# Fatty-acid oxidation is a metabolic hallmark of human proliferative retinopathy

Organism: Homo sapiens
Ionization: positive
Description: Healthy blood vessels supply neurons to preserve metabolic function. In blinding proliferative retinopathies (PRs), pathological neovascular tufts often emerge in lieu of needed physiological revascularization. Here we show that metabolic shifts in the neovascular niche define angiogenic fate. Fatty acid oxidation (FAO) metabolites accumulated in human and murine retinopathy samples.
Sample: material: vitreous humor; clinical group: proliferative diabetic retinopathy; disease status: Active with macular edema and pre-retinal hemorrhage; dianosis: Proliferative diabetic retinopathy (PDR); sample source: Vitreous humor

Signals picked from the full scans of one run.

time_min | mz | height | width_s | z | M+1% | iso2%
7.84 | 255.097 | 7.0e4 | 4 | - | - | -
7.85 | 534.296 | 7.5e5 | 4 | 1 | 25 | 6
7.85 | 317.915 | 4.6e5 | 4 | - | - | -
7.85 | 249.928 | 2.0e5 | 4 | - | - | -
7.85 | 333.889 | 1.0e5 | 4 | - | - | -
7.85 | 214.084 | 9.7e4 | 8 | - | - | -
7.85 | 602.283 | 9.5e4 | 4 | - | - | -
7.85 | 319.914 | 8.4e4 | 4 | - | - | -
7.85 | 453.890 | 6.0e4 | 4 | - | - | -
7.86 | 329.010 | 7.0e5 | 2 | 1 | 8 | 7
7.86 | 167.965 | 6.9e5 | 5 | 1 | 4 | 3
7.86 | 301.942 | 6.1e5 | 5 | 1 | 6 | 14
7.86 | 496.340 | 5.2e5 | 4 | 1 | 25 | -
7.86 | 360.958 | 3.8e5 | 4 | - | - | -
7.86 | 233.954 | 1.5e5 | 4 | - | - | -
7.86 | 518.322 | 1.3e5 | 4 | 1 | 27 | -
7.86 | 292.970 | 1.2e5 | 4 | - | - | -
7.86 | 180.894 | 7.3e4 | 15 | - | - | -
7.86 | 376.932 | 5.8e4 | 3 | - | - | -
7.87 | 134.019 | 9.4e5 | 4 | 1 | 3 | -
7.87 | 344.984 | 8.6e5 | 3 | 1 | 6 | 13
7.87 | 285.968 | 5.0e5 | 5 | 1 | 5 | 7
7.87 | 276.996 | 3.0e5 | 3 | - | - | -
7.87 | 372.052 | 1.9e5 | 3 | - | - | -
7.87 | 261.022 | 1.7e5 | 3 | - | - | -
7.87 | 388.026 | 1.6e5 | 3 | - | - | -
7.87 | 166.970 | 1.4e5 | 5 | 1 | 14 | 18
7.87 | 356.078 | 9.1e4 | 3 | - | - | -
7.87 | 245.049 | 9.0e4 | 3 | - | - | -
7.87 | 362.956 | 8.2e4 | 3 | - | - | -
7.87 | 456.013 | 6.6e4 | 3 | - | - | -
7.87 | 480.959 | 6.2e4 | 4 | - | - | -
7.87 | 126.102 | 6.1e4 | 14 | - | - | -
7.87 | 404.000 | 6.0e4 | 2 | - | - | -
7.87 | 313.036 | 2.8e5 | 4 | - | - | -
7.87 | 412.971 | 7.0e4 | 3 | - | - | -
7.88 | 269.994 | 2.1e5 | 5 | - | - | -
7.89 | 83.060 | 6.3e5 | 23 | - | - | -
7.89 | 304.212 | 8.8e4 | 6 | 1 | 24 | -
7.89 | 214.085 | 8.2e4 | 12 | - | - | -
7.89 | 184.090 | 5.8e4 | 4 | - | - | -
7.90 | 245.053 | 2.4e5 | 5 | 1 | 8 | -
7.92 | 118.065 | 6.8e5 | 41 | - | - | -
7.92 | 162.149 | 2.6e5 | 4 | 1 | 8 | -
7.92 | 84.911 | 2.2e5 | 5 | - | - | -
7.92 | 462.861 | 6.8e4 | 9 | - | - | -
7.93 | 242.925 | 5.5e5 | 10 | 1 | 4 | -
7.93 | 241.203 | 1.3e5 | 5 | 2 | 31 | -
7.93 | 102.091 | 1.2e5 | 74 | - | - | -
7.93 | 174.938 | 1.1e5 | 16 | - | - | -
7.93 | 86.909 | 8.0e4 | 5 | - | - | -
7.93 | 394.874 | 7.5e4 | 9 | - | - | -
7.93 | 122.096 | 6.2e4 | 58 | - | - | -
7.94 | 86.060 | 7.6e4 | 19 | - | - | -
7.94 | 378.900 | 7.4e4 | 9 | - | - | -
7.94 | 446.888 | 6.4e4 | 9 | - | - | -
7.94 | 180.904 | 8.5e4 | 13 | - | - | -
7.94 | 207.977 | 7.6e4 | 5 | - | - | -
7.95 | 132.065 | 7.4e5 | 5 | 1 | 5 | -
7.96 | 287.926 | 1.3e5 | 4 | - | - | -
7.96 | 192.003 | 6.0e4 | 5 | - | - | -
7.96 | 176.029 | 5.8e4 | 5 | - | - | -
7.97 | 151.951 | 6.8e5 | 4 | - | - | -
7.97 | 120.003 | 3.5e5 | 4 | - | - | -
7.97 | 135.977 | 3.3e5 | 4 | - | - | -
7.97 | 271.952 | 2.0e5 | 4 | - | - | -
7.97 | 255.978 | 1.6e5 | 5 | - | - | -
7.97 | 153.949 | 9.5e4 | 4 | - | - | -
7.97 | 177.123 | 9.1e4 | 4 | - | - | -
7.97 | 300.978 | 7.9e4 | 3 | - | - | -
7.97 | 285.004 | 6.1e4 | 4 | - | - | -
7.98 | 76.039 | 2.8e5 | 4 | - | - | -
7.98 | 164.920 | 6.5e4 | 12 | - | - | -
7.99 | 210.971 | 6.0e4 | 5 | - | - | -
8.00 | 90.091 | 9.2e5 | 4 | 1 | 5 | -
8.00 | 208.972 | 5.3e5 | 5 | - | - | -
8.00 | 116.107 | 1.5e5 | 5 | - | - | -
8.01 | 177.025 | 2.3e5 | 5 | - | - | -
8.01 | 164.930 | 9.0e4 | 9 | - | - | -
8.01 | 133.061 | 5.4e5 | 7 | 1 | 4 | -
8.01 | 226.951 | 4.9e5 | 8 | - | - | -
8.01 | 192.999 | 3.6e5 | 5 | 1 | 4 | 8
8.01 | 90.977 | 2.0e5 | 15 | - | - | -
8.01 | 244.154 | 2.0e5 | 4 | 1 | 12 | -
8.01 | 158.964 | 1.8e5 | 9 | - | - | -
8.01 | 87.055 | 1.3e5 | 9 | - | - | -
8.01 | 155.043 | 9.2e4 | 7 | - | - | -
8.02 | 214.094 | 7.4e4 | 4 | - | - | -
8.03 | 342.989 | 1.9e5 | 3 | - | - | -
8.03 | 358.963 | 7.1e4 | 3 | - | - | -
8.04 | 327.015 | 2.3e5 | 3 | - | - | -
8.04 | 459.027 | 1.6e5 | 3 | - | - | -
8.04 | 511.040 | 6.2e4 | 3 | - | - | -
8.05 | 114.091 | 9.3e5 | 28 | - | - | -
8.05 | 217.107 | 6.7e5 | 18 | - | - | -
8.05 | 149.023 | 6.2e5 | 10 | - | - | -
8.05 | 427.079 | 5.3e5 | 3 | - | - | -
8.05 | 131.118 | 4.9e5 | 4 | 1 | 5 | -
8.05 | 443.053 | 4.4e5 | 3 | 1 | 13 | -
8.05 | 595.130 | 2.3e5 | 3 | - | - | -
8.05 | 611.104 | 1.7e5 | 3 | - | - | -
8.05 | 361.050 | 8.7e4 | 4 | - | - | -
8.05 | 142.123 | 6.6e4 | 57 | - | - | -
8.05 | 627.078 | 6.4e4 | 2 | - | - | -
8.06 | 144.982 | 9.1e5 | 23 | - | - | -
8.06 | 513.127 | 2.2e5 | 4 | - | - | -
8.06 | 529.101 | 1.5e5 | 3 | - | - | -
8.06 | 345.076 | 9.7e4 | 3 | - | - | -
8.06 | 779.155 | 8.5e4 | 3 | - | - | -
8.06 | 697.151 | 6.4e4 | 3 | - | - | -
8.07 | 619.155 | 1.4e5 | 5 | 2 | 67 | -
8.07 | 535.129 | 1.4e5 | 5 | 2 | 53 | -
8.07 | 575.064 | 9.9e4 | 5 | - | - | -
8.07 | 681.178 | 8.0e4 | 4 | - | - | -
8.07 | 136.097 | 6.1e4 | 9 | - | - | -
8.07 | 177.055 | 5.8e4 | 24 | - | - | -
8.08 | 711.167 | 1.1e6 | 5 | - | - | -
8.08 | 167.022 | 1.1e6 | 2 | 1 | 7 | -
8.08 | 559.090 | 8.4e5 | 5 | 1 | 17 | 16
8.08 | 391.039 | 8.2e5 | 5 | 1 | 10 | 13
8.08 | 727.141 | 4.1e5 | 5 | 1 | 26 | 15
8.08 | 696.197 | 3.2e5 | 5 | 1 | 20 | -
8.08 | 148.073 | 2.4e5 | 5 | - | - | -
8.08 | 193.058 | 9.9e4 | 3 | - | - | -
8.08 | 407.013 | 9.4e4 | 6 | - | - | -
8.08 | 713.166 | 8.8e4 | 4 | - | - | -
8.08 | 743.115 | 6.8e4 | 4 | - | - | -
8.08 | 711.668 | 6.4e4 | 5 | - | - | -
8.08 | 101.071 | 9.0e5 | 5 | 1 | 4 | -
8.08 | 141.000 | 8.1e5 | 22 | - | - | -
8.08 | 171.076 | 3.4e5 | 5 | - | - | -
8.08 | 168.006 | 2.9e5 | 4 | - | - | -
8.08 | 170.055 | 1.6e5 | 3 | - | - | -
8.08 | 102.055 | 1.4e5 | 4 | - | - | -
8.08 | 131.047 | 1.1e5 | 5 | - | - | -
8.08 | 214.084 | 1.1e5 | 13 | - | - | -
8.08 | 304.175 | 1.0e5 | 3 | - | - | -
8.08 | 787.206 | 1.0e5 | 5 | 1 | 48 | -
8.08 | 186.029 | 1.0e5 | 3 | - | - | -
8.08 | 310.999 | 9.1e4 | 7 | - | - | -
8.08 | 705.149 | 8.8e4 | 4 | - | - | -
8.08 | 689.177 | 8.8e4 | 4 | - | - | -
8.08 | 147.279 | 8.2e4 | 5 | - | - | -
8.08 | 124.037 | 6.7e4 | 3 | - | - | -
8.08 | 353.074 | 6.3e4 | 4 | - | - | -
8.08 | 129.066 | 6.2e4 | 7 | - | - | -
8.08 | 200.128 | 6.1e4 | 4 | - | - | -
8.09 | 337.109 | 1.7e5 | 4 | - | - | -
8.09 | 703.180 | 1.3e5 | 5 | - | - | -
8.09 | 627.142 | 8.5e4 | 4 | - | - | -
8.09 | 231.145 | 7.1e4 | 3 | - | - | -
8.09 | 125.096 | 7.0e4 | 47 | - | - | -
8.09 | 524.134 | 6.8e4 | 3 | - | - | -
8.10 | 166.086 | 6.5e5 | 18 | - | - | -
8.10 | 106.086 | 2.8e5 | 5 | - | - | -
8.10 | 712.171 | 2.3e5 | 5 | - | - | -
8.10 | 479.050 | 1.1e5 | 5 | - | - | -
8.10 | 779.219 | 9.2e4 | 4 | 2 | 53 | -
8.10 | 527.644 | 7.5e4 | 5 | - | - | -
8.10 | 443.117 | 7.1e4 | 2 | - | - | -
8.11 | 611.168 | 2.1e5 | 5 | 2 | 40 | -
8.11 | 169.062 | 7.8e4 | 5 | - | - | -
8.11 | 80.049 | 6.3e4 | 53 | - | - | -
8.11 | 127.112 | 6.2e4 | 18 | - | - | -
8.11 | 695.695 | 6.1e4 | 4 | - | - | -
8.11 | 77.038 | 6.1e4 | 6 | - | - | -
8.11 | 787.707 | 6.1e4 | 3 | - | - | -
8.12 | 83.060 | 5.8e5 | 8 | - | - | -
8.13 | 116.071 | 9.2e5 | 2 | - | - | -
8.13 | 763.181 | 8.0e4 | 4 | 1 | 32 | -
8.14 | 427.079 | 5.3e5 | 4 | 1 | 12 | -
8.14 | 443.053 | 3.0e5 | 4 | - | - | -
8.14 | 327.015 | 2.2e5 | 5 | 1 | 9 | -
8.14 | 342.989 | 1.4e5 | 4 | - | - | -
8.14 | 495.066 | 1.0e5 | 4 | - | - | -
8.14 | 147.080 | 8.2e4 | 7 | - | - | -
8.14 | 459.027 | 7.3e4 | 4 | - | - | -
8.14 | 511.040 | 5.8e4 | 3 | - | - | -
8.14 | 214.085 | 1.0e5 | 10 | - | - | -
8.14 | 259.028 | 1.0e5 | 5 | - | - | -
8.15 | 496.137 | 1.8e5 | 3 | - | - | -
8.15 | 512.111 | 6.4e4 | 3 | - | - | -
8.16 | 396.073 | 1.6e5 | 4 | - | - | -
8.16 | 412.047 | 7.5e4 | 4 | - | - | -
8.16 | 344.059 | 6.8e4 | 5 | - | - | -
8.17 | 217.107 | 6.3e5 | 6 | - | - | -
8.17 | 125.986 | 3.7e5 | 20 | - | - | -
8.17 | 328.085 | 1.7e5 | 4 | - | - | -
8.18 | 141.000 | 8.0e5 | 5 | - | - | -
8.18 | 465.131 | 1.1e5 | 3 | - | - | -
8.19 | 176.008 | 5.3e5 | 4 | 1 | 6 | 7
8.19 | 297.080 | 2.6e5 | 3 | - | - | -
8.19 | 191.982 | 2.1e5 | 4 | - | - | -
8.20 | 365.067 | 1.7e5 | 4 | - | - | -
8.20 | 118.075 | 1.3e5 | 4 | - | - | -
8.20 | 434.125 | 8.4e4 | 3 | - | - | -
8.20 | 381.041 | 8.2e4 | 3 | - | - | -
8.21 | 151.144 | 4.3e5 | 2 | 1 | 6 | -
8.21 | 100.076 | 3.6e5 | 3 | - | - | -
8.21 | 116.073 | 2.7e5 | 3 | - | - | -
8.21 | 296.009 | 2.7e5 | 5 | 1 | 12 | -
8.21 | 311.983 | 1.5e5 | 5 | - | - | -
8.21 | 116.074 | 6.7e4 | 4 | - | - | -
8.21 | 116.074 | 5.7e4 | 4 | - | - | -
8.21 | 116.068 | 2.1e5 | 3 | - | - | -
8.21 | 122.924 | 6.5e4 | 15 | - | - | -
8.22 | 124.087 | 3.9e5 | 22 | - | - | -
8.23 | 166.086 | 6.2e5 | 3 | 1 | 10 | -
8.23 | 214.085 | 9.0e4 | 10 | - | - | -
8.23 | 164.920 | 6.2e4 | 12 | - | - | -
8.25 | 180.904 | 6.8e4 | 14 | - | - | -
8.25 | 258.899 | 6.0e4 | 13 | - | - | -
8.26 | 114.091 | 7.3e5 | 5 | - | - | -
8.26 | 226.951 | 6.1e5 | 5 | 1 | 3 | -
8.26 | 217.129 | 1.5e5 | 5 | - | - | -
8.26 | 174.938 | 5.8e4 | 14 | - | - | -
8.27 | 290.160 | 3.1e5 | 4 | 1 | 13 | -
8.28 | 142.948 | 8.3e4 | 13 | - | - | -
8.28 | 268.052 | 7.6e4 | 5 | - | - | -
8.28 | 288.922 | 7.5e4 | 10 | - | - | -
8.28 | 106.951 | 6.7e4 | 14 | - | - | -
8.28 | 203.139 | 1.1e6 | 4 | 1 | 9 | -
8.28 | 118.065 | 6.8e5 | 43 | - | - | -
8.28 | 242.925 | 3.0e5 | 13 | - | - | -
8.28 | 230.096 | 2.4e5 | 4 | 1 | 10 | -
8.28 | 202.118 | 1.1e5 | 27 | - | - | -
8.28 | 214.084 | 9.8e4 | 16 | - | - | -
8.29 | 217.107 | 6.8e5 | 10 | - | - | -
8.30 | 141.000 | 8.4e5 | 11 | - | - | -
8.30 | 90.977 | 2.5e5 | 12 | - | - | -
8.31 | 186.112 | 8.0e5 | 4 | 1 | 8 | -
8.31 | 132.077 | 6.1e5 | 2 | - | - | -
8.31 | 164.930 | 1.4e5 | 14 | - | - | -
8.32 | 125.986 | 4.6e5 | 9 | - | - | -
8.33 | 142.086 | 2.6e5 | 45 | 1 | 9 | -
8.33 | 158.964 | 2.2e5 | 13 | - | - | -
8.34 | 152.022 | 2.6e5 | 2 | - | - | -
8.34 | 151.112 | 6.4e4 | 41 | - | - | -
8.35 | 125.090 | 4.4e5 | 12 | - | - | -
8.35 | 165.113 | 1.3e5 | 5 | - | - | -
8.35 | 249.167 | 6.0e4 | 5 | - | - | -
8.35 | 247.173 | 1.6e5 | 11 | - | - | -
8.35 | 247.161 | 1.1e5 | 12 | - | - | -
8.36 | 276.180 | 7.9e4 | 4 | - | - | -
8.37 | 176.041 | 1.1e6 | 3 | 1 | 5 | -
8.37 | 133.074 | 8.5e5 | 4 | - | - | -
8.37 | 137.071 | 4.6e5 | 4 | - | - | -
8.37 | 248.164 | 4.3e5 | 12 | - | - | -
8.37 | 192.014 | 2.6e5 | 5 | - | - | -
8.37 | 115.050 | 5.8e4 | 3 | - | - | -
8.38 | 307.110 | 7.9e5 | 3 | - | - | -
8.38 | 329.092 | 2.3e5 | 3 | - | - | -
8.38 | 438.179 | 2.1e5 | 4 | 1 | 16 | -
8.38 | 416.197 | 1.6e5 | 3 | - | - | -
8.38 | 230.139 | 1.5e5 | 4 | - | - | -
8.38 | 244.028 | 1.1e5 | 4 | - | - | -
8.38 | 397.080 | 9.2e4 | 3 | - | - | -
8.38 | 460.161 | 8.9e4 | 3 | - | - | -
8.38 | 153.091 | 6.1e4 | 56 | - | - | -
8.39 | 152.022 | 1.1e6 | 5 | 1 | 5 | 8
8.39 | 263.146 | 5.3e5 | 3 | - | - | -
8.39 | 312.015 | 1.4e5 | 5 | - | - | -
8.39 | 155.056 | 1.2e5 | 4 | - | - | -
8.39 | 323.084 | 5.9e4 | 3 | - | - | -
8.40 | 114.066 | 6.7e5 | 7 | - | - | -
8.40 | 217.107 | 6.1e5 | 3 | - | - | -
8.40 | 198.085 | 4.3e5 | 4 | 1 | 4 | -
8.40 | 255.984 | 6.8e4 | 4 | - | - | -
8.41 | 159.076 | 1.1e6 | 5 | 1 | 6 | -
8.41 | 176.103 | 9.6e5 | 5 | 1 | 7 | -
8.41 | 90.055 | 9.1e5 | 3 | - | - | -
8.41 | 139.988 | 8.6e5 | 6 | - | - | -
8.41 | 114.091 | 7.6e5 | 9 | - | - | -
8.41 | 220.067 | 2.4e5 | 5 | - | - | -
8.41 | 173.081 | 1.1e5 | 36 | - | - | -
8.41 | 161.096 | 7.4e4 | 19 | - | - | -
8.41 | 171.030 | 7.1e4 | 5 | - | - | -
8.41 | 77.038 | 6.2e4 | 3 | - | - | -
8.41 | 113.071 | 6.1e4 | 5 | - | - | -
8.41 | 234.134 | 5.9e4 | 55 | - | - | -
8.42 | 231.116 | 7.7e4 | 16 | - | - | -
8.42 | 236.041 | 7.1e4 | 4 | - | - | -
8.42 | 140.996 | 6.0e5 | 6 | - | - | -
8.42 | 125.084 | 7.7e4 | 12 | - | - | -
8.43 | 141.000 | 8.0e5 | 4 | 1 | 7 | -
8.44 | 125.986 | 5.3e5 | 7 | - | - | -
8.44 | 240.102 | 1.2e5 | 6 | - | - | -
8.44 | 77.038 | 7.7e4 | 4 | - | - | -
8.45 | 143.959 | 9.0e5 | 5 | - | - | -
8.45 | 276.144 | 5.4e5 | 4 | 1 | 13 | -
8.47 | 308.890 | 8.6e4 | 13 | - | - | -
8.48 | 129.052 | 9.8e4 | 12 | - | - | -
8.48 | 189.123 | 8.0e4 | 5 | - | - | -
8.48 | 159.065 | 6.5e4 | 5 | - | - | -
8.49 | 198.053 | 9.6e4 | 4 | - | - | -
8.49 | 114.091 | 7.4e5 | 6 | - | - | -
8.51 | 217.107 | 7.0e5 | 21 | - | - | -
8.51 | 157.084 | 1.0e5 | 12 | - | - | -
8.51 | 420.332 | 6.5e4 | 35 | - | - | -
8.51 | 148.097 | 5.8e4 | 13 | - | - | -
8.52 | 181.988 | 6.2e5 | 15 | - | - | -
8.53 | 161.136 | 7.6e5 | 4 | 1 | 4 | -
8.53 | 198.087 | 6.1e5 | 2 | - | - | -
8.53 | 238.907 | 1.0e5 | 11 | - | - | -
8.53 | 158.972 | 7.1e4 | 11 | - | - | -
8.53 | 100.510 | 7.0e4 | 13 | - | - | -
8.53 | 322.868 | 6.5e4 | 12 | - | - | -
8.54 | 140.962 | 4.7e5 | 16 | - | - | -
8.54 | 306.895 | 2.1e5 | 12 | - | - | -
8.54 | 276.119 | 1.7e5 | 5 | - | - | -
8.54 | 98.961 | 1.1e5 | 9 | - | - | -
8.55 | 114.956 | 1.9e5 | 10 | - | - | -
8.55 | 115.964 | 1.8e5 | 10 | - | - | -
8.55 | 190.978 | 7.2e4 | 9 | - | - | -
8.55 | 160.136 | 6.9e4 | 4 | - | - | -
8.55 | 160.130 | 6.2e4 | 4 | - | - | -
8.55 | 226.012 | 4.4e5 | 9 | - | - | -
8.55 | 112.018 | 2.4e5 | 9 | - | - | -
8.55 | 116.972 | 1.6e5 | 9 | - | - | -
8.55 | 228.007 | 1.6e5 | 9 | - | - | -
8.55 | 116.952 | 7.0e4 | 10 | - | - | -
8.55 | 156.991 | 6.6e4 | 11 | - | - | -
8.55 | 117.959 | 6.3e4 | 9 | - | - | -
8.55 | 118.967 | 5.8e4 | 8 | - | - | -
8.55 | 331.882 | 5.7e4 | 7 | - | - | -
8.56 | 111.020 | 6.0e5 | 9 | - | - | -
8.56 | 118.086 | 4.5e5 | 5 | 1 | 7 | -
8.56 | 187.981 | 8.9e4 | 10 | - | - | -
8.56 | 117.980 | 8.9e4 | 9 | - | - | -
8.57 | 161.969 | 5.0e5 | 9 | 1 | 4 | 42
8.57 | 188.978 | 3.1e5 | 10 | - | - | -
8.57 | 182.022 | 1.8e5 | 8 | - | - | -
8.57 | 144.989 | 8.8e4 | 9 | - | - | -
8.57 | 184.018 | 6.7e4 | 8 | - | - | -
8.57 | 183.010 | 6.6e4 | 7 | - | - | -
8.58 | 125.972 | 2.8e5 | 9 | - | - | -
8.58 | 99.512 | 1.7e5 | 13 | - | - | -
8.58 | 127.968 | 1.0e5 | 8 | - | - | -
8.58 | 147.952 | 1.0e5 | 9 | - | - | -
8.59 | 181.014 | 1.8e5 | 9 | - | - | -
8.59 | 131.533 | 8.2e4 | 10 | - | - | -
8.60 | 104.071 | 8.4e5 | 4 | 1 | 4 | -
8.60 | 185.983 | 8.1e4 | 9 | - | - | -
8.61 | 128.019 | 1.1e6 | 2 | - | - | -
8.62 | 114.091 | 7.6e5 | 14 | - | - | -
8.62 | 206.140 | 5.6e5 | 9 | 1 | 12 | -
8.62 | 165.113 | 1.4e5 | 22 | - | - | -
8.62 | 172.133 | 6.6e4 | 15 | - | - | -
8.62 | 144.982 | 1.1e6 | 25 | - | - | -
8.62 | 94.545 | 1.4e5 | 2 | - | - | -
8.62 | 214.084 | 1.0e5 | 17 | - | - | -
8.63 | 119.068 | 7.7e4 | 79 | - | - | -
8.63 | 307.122 | 7.2e4 | 3 | - | - | -
8.64 | 95.044 | 6.4e5 | 2 | - | - | -
8.64 | 270.971 | 6.3e4 | 4 | - | - | -
8.65 | 83.037 | 4.6e5 | 2 | - | - | -
8.65 | 257.939 | 4.1e5 | 5 | 1 | 16 | 31
8.65 | 73.532 | 2.5e5 | 2 | - | - | -
8.65 | 127.112 | 7.5e4 | 6 | - | - | -
8.65 | 254.942 | 6.8e4 | 5 | - | - | -
8.65 | 363.253 | 6.6e4 | 14 | - | - | -
8.65 | 77.039 | 5.8e4 | 7 | - | - | -
8.66 | 95.044 | 1.2e6 | 4 | - | - | -
8.66 | 166.086 | 6.8e5 | 15 | - | - | -
8.66 | 268.960 | 3.8e5 | 6 | 1 | 26 | 34
8.66 | 298.966 | 3.1e5 | 5 | - | - | -
8.66 | 240.953 | 2.3e5 | 4 | - | - | -
8.66 | 323.091 | 1.5e5 | 6 | - | - | -
8.66 | 275.950 | 1.5e5 | 4 | - | - | -
8.66 | 258.964 | 1.1e5 | 3 | - | - | -
8.66 | 202.970 | 8.4e4 | 5 | - | - | -
8.66 | 295.969 | 8.4e4 | 5 | - | - | -
8.66 | 111.006 | 8.2e4 | 7 | - | - | -
8.66 | 203.007 | 8.1e4 | 9 | - | - | -
8.66 | 115.557 | 7.9e4 | 4 | - | - | -
8.66 | 332.964 | 7.7e4 | 5 | - | - | -
8.66 | 109.101 | 7.3e4 | 57 | - | - | -
8.66 | 282.222 | 7.2e4 | 9 | - | - | -
8.66 | 219.984 | 7.1e4 | 4 | - | - | -
8.66 | 145.985 | 6.3e4 | 6 | - | - | -
8.66 | 102.022 | 6.1e4 | 3 | - | - | -
8.66 | 227.984 | 5.8e4 | 4 | - | - | -
8.66 | 129.016 | 5.7e4 | 4 | - | - | -
8.66 | 334.961 | 5.7e4 | 2 | - | - | -
8.67 | 94.545 | 9.2e5 | 5 | - | - | -
8.67 | 224.990 | 7.1e5 | 5 | 1 | 11 | 12
8.67 | 83.536 | 6.0e5 | 5 | - | - | -
8.67 | 291.976 | 5.6e5 | 7 | 1 | 18 | 29
8.67 | 141.051 | 4.4e5 | 6 | 1 | 11 | 19
8.67 | 286.958 | 4.1e5 | 5 | - | - | -
8.67 | 268.948 | 3.9e5 | 4 | - | - | -
8.67 | 337.969 | 3.5e5 | 4 | - | - | -
8.67 | 100.024 | 3.1e5 | 7 | - | - | -
8.67 | 355.980 | 2.9e5 | 4 | 1 | 32 | 48
8.67 | 200.973 | 2.7e5 | 5 | - | - | -
8.67 | 218.984 | 2.5e5 | 4 | - | - | -
8.67 | 182.962 | 2.1e5 | 5 | - | - | -
8.67 | 250.950 | 1.9e5 | 5 | 1 | 29 | 28
8.67 | 314.953 | 1.7e5 | 4 | 1 | 33 | 48
8.67 | 91.542 | 1.5e5 | 5 | - | - | -
